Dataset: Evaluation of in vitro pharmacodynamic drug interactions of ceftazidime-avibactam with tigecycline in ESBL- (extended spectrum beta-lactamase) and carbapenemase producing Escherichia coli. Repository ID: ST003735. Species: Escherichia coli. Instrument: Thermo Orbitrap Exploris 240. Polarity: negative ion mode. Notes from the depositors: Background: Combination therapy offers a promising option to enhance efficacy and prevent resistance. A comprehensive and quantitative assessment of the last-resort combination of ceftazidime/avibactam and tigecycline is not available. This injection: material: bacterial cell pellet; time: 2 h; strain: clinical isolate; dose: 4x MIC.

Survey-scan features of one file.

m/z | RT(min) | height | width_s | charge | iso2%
145.0521 | 0.72 | 1.4e6 | 2 | - | -
417.3228 | 0.72 | 9.3e5 | 5 | 1 | -
157.0521 | 0.72 | 9.3e5 | 4 | - | -
423.3850 | 0.72 | 4.6e5 | 6 | - | -
65.9986 | 0.72 | 4.3e5 | 7 | - | -
138.0674 | 0.72 | 3.9e5 | 7 | - | -
408.2064 | 0.72 | 3.9e5 | 6 | - | -
66.0098 | 0.72 | 3.7e5 | 3 | - | -
379.3588 | 0.72 | 3.2e5 | 7 | - | -
96.0568 | 0.72 | 3.0e5 | 4 | - | -
465.4317 | 0.72 | 2.5e5 | 6 | - | -
317.2700 | 0.72 | 2.1e5 | 5 | - | -
149.0470 | 0.72 | 1.9e5 | 8 | - | -
404.2198 | 0.72 | 1.8e5 | 2 | - | -
69.0095 | 0.72 | 1.7e5 | 4 | - | -
429.3591 | 0.72 | 1.6e5 | 3 | - | -
481.3324 | 0.72 | 1.5e5 | 3 | - | -
160.0518 | 0.72 | 1.4e5 | 7 | - | -
164.0467 | 0.72 | 1.2e5 | 7 | - | -
109.0408 | 0.73 | 1.6e6 | 9 | - | -
91.0302 | 0.73 | 1.5e6 | 8 | - | -
107.0364 | 0.73 | 1.4e6 | 4 | - | -
130.0412 | 0.73 | 1.3e6 | 2 | - | -
124.0518 | 0.73 | 1.1e6 | 8 | - | -
107.0445 | 0.73 | 1.0e6 | 7 | - | -
92.0255 | 0.73 | 9.3e5 | 4 | - | -
453.3954 | 0.73 | 8.7e5 | 6 | 1 | -
221.1548 | 0.73 | 8.4e5 | 7 | - | -
133.0521 | 0.73 | 7.8e5 | 8 | - | -
118.0412 | 0.73 | 7.3e5 | 2 | - | -
389.2915 | 0.73 | 7.3e5 | 4 | 1 | -
408.2146 | 0.73 | 6.8e5 | 5 | 1 | -
68.0143 | 0.73 | 6.6e5 | 13 | - | -
415.3071 | 0.73 | 5.8e5 | 4 | - | -
148.0518 | 0.73 | 5.8e5 | 2 | - | -
317.1396 | 0.73 | 5.5e5 | 5 | - | -
82.0299 | 0.73 | 5.0e5 | 8 | - | -
134.0361 | 0.73 | 4.6e5 | 7 | - | -
387.2759 | 0.73 | 4.1e5 | 6 | - | -
437.2409 | 0.73 | 2.5e5 | 6 | - | -
373.2600 | 0.73 | 2.3e5 | 2 | - | -
359.2808 | 0.73 | 2.1e5 | 4 | - | -
403.3074 | 0.73 | 1.8e5 | 3 | - | -
421.2272 | 0.74 | 1.5e6 | 6 | 1 | -
248.1658 | 0.74 | 1.4e6 | 4 | 1 | -
337.3115 | 0.74 | 1.3e6 | 5 | 1 | -
353.2161 | 0.74 | 1.1e6 | 5 | 1 | -
353.3429 | 0.74 | 9.1e5 | 6 | - | -
349.2423 | 0.74 | 6.0e5 | 5 | - | -
381.3380 | 0.74 | 5.5e5 | 5 | - | -
714.4517 | 0.74 | 5.4e5 | 3 | - | -
167.1443 | 0.74 | 4.8e5 | 3 | - | -
254.1399 | 0.74 | 4.6e5 | 3 | - | -
403.2355 | 0.74 | 4.5e5 | 7 | - | -
367.2319 | 0.74 | 3.7e5 | 6 | - | -
320.1618 | 0.74 | 2.9e5 | 6 | - | -
412.3440 | 0.74 | 2.7e5 | 4 | - | -
420.2343 | 0.74 | 2.4e5 | 5 | - | -
401.2915 | 0.74 | 2.1e5 | 4 | - | -
661.6864 | 0.74 | 2.0e5 | 4 | - | -
375.3123 | 0.74 | 2.0e5 | 4 | - | -
219.1757 | 0.74 | 1.9e5 | 3 | - | -
262.1815 | 0.74 | 1.5e5 | 3 | - | -
371.2443 | 0.74 | 1.4e5 | 2 | - | -
379.2527 | 0.75 | 1.9e6 | 4 | 1 | -
309.2801 | 0.75 | 1.4e6 | 6 | 1 | -
381.2323 | 0.75 | 1.3e6 | 5 | - | -
295.2643 | 0.75 | 1.2e6 | 6 | 1 | -
134.8948 | 0.75 | 1.1e6 | 5 | - | -
565.5201 | 0.75 | 1.1e6 | 5 | 1 | -
425.2583 | 0.75 | 1.1e6 | 4 | - | -
410.2221 | 0.75 | 9.9e5 | 3 | - | -
337.2058 | 0.75 | 9.8e5 | 4 | - | -
240.0594 | 0.75 | 8.5e5 | 3 | - | -
658.5161 | 0.75 | 8.1e5 | 4 | 1 | -
567.5358 | 0.75 | 7.8e5 | 3 | - | -
321.2107 | 0.75 | 7.2e5 | 4 | - | -
329.2700 | 0.75 | 5.0e5 | 4 | - | -
225.1498 | 0.75 | 4.9e5 | 5 | - | -
469.2844 | 0.75 | 4.8e5 | 5 | - | -
700.4362 | 0.75 | 4.6e5 | 3 | - | -
191.1079 | 0.75 | 4.6e5 | 6 | - | -
337.1847 | 0.75 | 4.2e5 | 6 | - | -
173.8292 | 0.75 | 3.9e5 | 2 | - | -
345.2288 | 0.75 | 3.5e5 | 6 | - | -
435.3153 | 0.75 | 3.4e5 | 2 | - | -
421.2995 | 0.75 | 3.2e5 | 2 | - | -
259.2278 | 0.75 | 2.3e5 | 5 | - | -
116.9072 | 0.76 | 2.3e6 | 11 | - | -
309.1743 | 0.76 | 1.9e6 | 4 | - | -
193.0872 | 0.76 | 1.6e6 | 3 | - | -
377.2371 | 0.76 | 1.4e6 | 4 | - | -
630.4847 | 0.76 | 9.8e5 | 4 | 1 | -
353.2008 | 0.76 | 9.1e5 | 4 | - | -
249.1498 | 0.76 | 8.4e5 | 4 | - | -
461.2944 | 0.76 | 7.1e5 | 5 | - | -
353.3066 | 0.76 | 6.4e5 | 5 | - | -
656.5002 | 0.76 | 6.0e5 | 6 | 1 | -
489.3257 | 0.76 | 5.1e5 | 5 | - | -
70.3125 | 0.76 | 4.6e5 | 4 | - | -
